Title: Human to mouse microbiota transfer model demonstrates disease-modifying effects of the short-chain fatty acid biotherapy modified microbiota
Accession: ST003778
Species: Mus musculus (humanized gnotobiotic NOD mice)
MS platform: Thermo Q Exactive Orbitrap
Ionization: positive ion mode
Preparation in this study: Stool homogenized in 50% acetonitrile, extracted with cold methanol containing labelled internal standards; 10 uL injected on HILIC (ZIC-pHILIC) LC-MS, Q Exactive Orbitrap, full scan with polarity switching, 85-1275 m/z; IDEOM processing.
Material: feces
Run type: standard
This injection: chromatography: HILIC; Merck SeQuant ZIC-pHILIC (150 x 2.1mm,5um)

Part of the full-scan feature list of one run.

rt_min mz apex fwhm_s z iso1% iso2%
26.29 362.824 1.2e5 114 - - -
26.37 116.002 3.7e5 316 - - -
26.38 102.128 1.5e5 60 - - -
26.38 98.995 1.1e5 80 - - -
26.42 236.898 4.7e5 386 - - -
26.42 212.018 1.3e5 6 - - -
26.50 212.051 1.5e5 8 - - -
26.50 212.173 1.3e5 7 - - -
26.53 281.922 1.8e5 385 - - -
26.56 212.112 5.0e5 22 - - -
26.56 212.177 1.6e5 22 - - -
26.64 320.880 1.4e5 81 - - -
26.68 96.957 7.0e5 460 - - -
26.68 252.048 2.4e5 212 - - -
26.68 212.015 1.5e5 11 - - -
26.79 88.076 1.9e5 50 - - -
26.81 302.869 4.0e5 402 - - -
26.84 212.062 3.8e5 14 - - -
26.84 412.830 1.2e5 20 - - -
26.87 212.129 6.1e5 12 - - -
26.87 212.068 4.0e5 39 - - -
26.87 368.841 2.4e5 96 - - -
26.87 180.940 1.2e5 82 - - -
26.89 428.796 1.5e5 92 - - -
26.90 434.813 2.3e5 92 - - -
26.92 212.012 1.6e5 12 - - -
26.95 280.887 1.5e5 117 - - -
26.98 334.865 1.3e5 51 - - -
27.00 212.140 1.5e5 10 - - -
27.00 168.069 1.5e5 120 - - -
27.01 374.858 1.4e5 55 - - -
27.01 148.040 1.2e5 17 - - -
27.01 274.910 1.1e5 21 - - -
27.05 209.069 2.5e5 27 - - -
27.06 193.095 5.8e5 7 - - -
27.06 310.076 2.7e5 10 - - -
27.06 261.121 2.1e5 13 - - -
27.06 220.888 1.2e5 4 - - -
27.06 188.032 1.1e5 8 - - -
27.08 166.050 3.4e5 16 - - -
